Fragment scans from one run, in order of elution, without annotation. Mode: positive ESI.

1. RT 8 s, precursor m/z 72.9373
55.055	100
72.937	100
57.058	28
55.935	14
56.058	7
56.050	4
53.039	2
59.522	2

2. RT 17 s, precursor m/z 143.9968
84.960	100
122.019	55
120.024	23
102.970	19
97.008	8
120.981	6
79.018	6
102.022	3
121.966	3
88.023	3
56.965	2
143.997	2

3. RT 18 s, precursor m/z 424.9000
90.977	100
220.935	64
288.922	34
360.853	20
329.920	6
340.080	6
391.849	6
356.296	5
176.016	5
360.810	5
88.979	4
118.111	4

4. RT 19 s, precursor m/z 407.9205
372.883	100
384.847	14
373.884	13
366.836	12
80.948	9
390.893	9
352.704	8
319.815	6
82.945	6
97.957	5
51.936	5

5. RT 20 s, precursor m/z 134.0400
120.024	100
111.023	73
134.039	46
97.008	43
84.960	35
115.964	8
56.965	8
74.938	7
102.013	7
102.970	7
78.997	7
75.936	6
93.013	6
92.948	4
116.962	4
92.900	3
93.946	3
74.931	3
120.981	3
102.022	3

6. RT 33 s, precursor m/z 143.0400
120.023	100
84.960	95
79.018	33
88.023	21
97.008	18
102.970	17
102.013	8
120.981	7
70.013	5
56.965	4
78.997	4
143.039	3
72.937	3
113.964	2
102.021	2

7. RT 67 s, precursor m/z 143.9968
84.960	100
122.019	80
120.024	38
102.970	20
97.008	12
120.981	7
121.966	7
79.018	3
102.013	3
56.965	3
78.997	3

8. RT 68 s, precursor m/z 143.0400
84.960	100
120.024	84
79.018	27
102.970	19
97.008	16
88.023	15
120.981	7
102.013	6
70.013	5
78.997	4
56.965	3
72.937	3
143.040	3
113.963	2

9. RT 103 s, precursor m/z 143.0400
84.960	100
120.024	87
79.018	35
102.970	21
88.023	18
97.008	16
120.981	7
70.013	7
102.013	6
56.965	5
78.997	4
72.937	4
143.039	3
113.964	3

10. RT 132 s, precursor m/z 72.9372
55.055	100
72.937	65
57.058	29
55.935	10
56.058	6
62.990	5
53.039	4

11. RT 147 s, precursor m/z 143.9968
84.960	100
122.019	83
120.024	30
102.970	20
97.008	11
120.981	7
121.966	6
79.018	6
88.023	3
78.997	3
104.008	2
102.013	2

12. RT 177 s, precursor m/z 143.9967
84.960	100
122.019	80
120.024	30
102.970	19
79.018	13
97.008	10
88.023	8
120.981	6
121.966	6
56.965	3
78.997	3
70.013	3
102.013	3
104.008	2

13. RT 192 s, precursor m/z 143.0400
84.960	100
120.024	99
79.018	55
88.023	30
102.970	19
97.008	19
70.013	9
102.013	8
120.981	7
56.965	5
78.997	5
143.040	3
125.986	2
72.938	2

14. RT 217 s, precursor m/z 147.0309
124.015	100
123.964	73
97.008	36
128.951	29
122.019	23
123.022	17
120.024	16
88.953	14
64.928	12
130.008	12
142.026	11
147.031	10
105.954	7
78.997	6
88.968	4
130.029	4
106.963	2
55.935	2

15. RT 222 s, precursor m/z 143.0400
120.023	100
79.018	88
84.960	68
88.023	44
97.008	18
70.013	16
102.970	14
56.965	8
102.013	8
120.981	5
78.997	5
60.958	4
143.039	4
97.028	3

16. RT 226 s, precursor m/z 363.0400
353.059	100
363.044	53
335.048	33
208.039	27
323.053	14
226.050	12
84.960	10
180.044	8
317.039	8
354.061	7
336.051	3
231.999	2
278.011	2

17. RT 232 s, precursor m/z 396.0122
345.000	100
363.011	20
326.989	13
346.001	9
272.002	7
290.011	6
368.016	3
372.993	2

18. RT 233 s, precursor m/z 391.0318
345.000	100
363.009	22
326.989	16
290.012	8
368.016	8
272.002	7
149.023	7
346.003	5
58.995	4
308.978	3
265.969	2
210.123	2

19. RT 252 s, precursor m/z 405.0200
358.989	100
377.000	19
340.978	14
359.991	7
382.005	3

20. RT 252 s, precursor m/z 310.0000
310.002	100
238.086	23
282.076	15
286.930	5
135.028	5
210.831	5

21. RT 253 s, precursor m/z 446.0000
140.068	100
358.989	60
156.011	16
376.999	12
340.977	6
285.020	4
378.414	3
267.127	3
419.496	3
174.825	3
333.775	3
149.018	3

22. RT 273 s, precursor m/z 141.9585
79.018	100
88.023	54
120.024	50
70.013	17
97.008	8
56.965	8
60.958	6
118.968	5
102.013	4
100.024	4
113.963	3
97.028	3
78.997	3
72.937	3
58.961	2

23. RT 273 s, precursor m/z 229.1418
229.141	100
204.239	6
67.080	6

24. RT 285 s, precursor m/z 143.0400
79.018	100
88.023	45
120.024	27
70.013	18
84.960	14
56.965	9
97.008	5
102.970	3
60.958	3
102.013	2

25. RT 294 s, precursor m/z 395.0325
385.049	100
367.038	86
355.045	39
370.023	9
390.054	7
349.029	7
386.052	6
352.014	6
368.041	5

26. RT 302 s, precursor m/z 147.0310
124.015	100
123.964	69
122.019	21
97.008	14
64.927	12
142.025	12
147.031	11
123.022	10
64.955	9
88.953	8
120.023	7
105.954	7
83.013	6
78.997	4
104.908	3
130.008	3
128.950	3
124.968	2
102.989	2

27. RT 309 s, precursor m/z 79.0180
79.021	100
63.998	73
56.965	35
61.011	24
62.019	5
67.510	5
76.515	4
62.990	2

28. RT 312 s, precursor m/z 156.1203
105.073	100
115.964	33
133.104	25
56.965	20
74.938	10
77.042	10
133.975	9
93.037	7
72.937	7
97.991	7
113.964	6
114.967	5
128.089	5
87.062	5
74.097	4
116.002	4
121.068	3
115.094	3
92.948	3
131.974	3
130.063	3
90.948	3
132.976	2
73.938	2
123.083	2

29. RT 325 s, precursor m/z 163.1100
100.024	100
118.035	35
163.112	24
140.030	24
82.014	19
139.982	14
123.040	11
105.034	6
116.966	6
123.080	5
141.051	4
145.065	3
80.945	3

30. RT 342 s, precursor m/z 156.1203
105.073	100
115.964	37
133.104	24
133.975	12
77.042	11
56.965	11
74.938	11
93.037	8
113.964	7
72.937	7
87.062	6
128.089	5
114.966	5
97.991	4
121.068	4
131.974	3
92.948	3
132.976	3
115.094	3
73.938	3
90.948	2
74.097	2
62.990	2
75.026	2
123.084	2
106.072	2

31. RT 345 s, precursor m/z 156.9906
105.073	100
115.964	65
133.104	23
133.975	21
74.938	20
56.965	19
77.042	11
93.037	9
128.089	6
92.948	6
87.062	6
97.991	5
106.072	5
72.937	4
113.964	4
156.991	4
114.966	4
106.077	4
121.068	4
81.000	3
107.070	3
62.990	3
102.091	3
116.001	3
134.106	2
125.002	2
115.094	2
74.097	2
96.995	2
75.026	2

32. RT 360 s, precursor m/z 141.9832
79.018	100
88.023	51
70.013	19
56.965	8
118.967	8
120.023	6
60.958	3
102.034	2

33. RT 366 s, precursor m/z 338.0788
338.074	100
232.928	19
250.939	12
320.091	3
84.960	3
214.917	2
315.883	2
110.038	2
77.054	1
130.140	1

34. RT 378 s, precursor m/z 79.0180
79.021	100
63.998	77
61.011	25
62.019	7
56.965	4
62.990	3

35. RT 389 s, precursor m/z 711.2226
398.091	100
416.101	25
316.085	14
399.094	11
370.060	5
276.090	4
334.096	4
439.117	3
417.104	3
328.085	3
360.075	2
298.074	2
346.096	2

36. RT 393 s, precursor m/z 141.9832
79.018	100
88.023	46
70.013	19
56.965	10
118.967	10
60.958	3
120.023	3
102.034	2

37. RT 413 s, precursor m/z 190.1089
149.024	100
190.113	97
166.988	56
149.082	47
173.083	40
148.977	39
148.087	37
166.944	21
167.977	17
172.087	17
105.963	16
139.982	15
149.071	15
168.024	13
140.030	13
103.005	10
116.094	8
65.049	7

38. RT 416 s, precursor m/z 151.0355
88.004	100
89.002	80
111.968	64
97.010	56
71.952	55
111.020	47
98.007	43
70.942	42
112.018	35
70.958	31
115.964	28
129.979	28
71.941	26
112.967	25
100.014	24
117.959	18
111.984	16
101.011	16
133.975	16
135.970	12
88.969	12
88.952	11
138.980	11
110.071	10
78.999	9
140.975	9
111.067	8
130.977	8
124.087	6
90.001	5
111.092	5
109.019	5
130.989	5
79.997	5
129.995	4
95.060	3

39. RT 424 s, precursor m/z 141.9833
79.018	100
88.023	45
70.013	20
118.967	9
56.965	9
102.034	2

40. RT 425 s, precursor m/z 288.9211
90.977	100
220.935	29
242.907	16
84.959	9
237.909	5
224.895	5
268.040	4
51.935	3

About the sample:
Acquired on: Q Exactive
Preparation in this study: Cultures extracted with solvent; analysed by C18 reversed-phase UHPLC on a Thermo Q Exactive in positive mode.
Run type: standard
Method: C18 RP-UHPLC positive, Q Exactive
Dataset: cheese cultures - Jan 2018
Keywords: cheese, bacteria, fungi, untargeted
Repository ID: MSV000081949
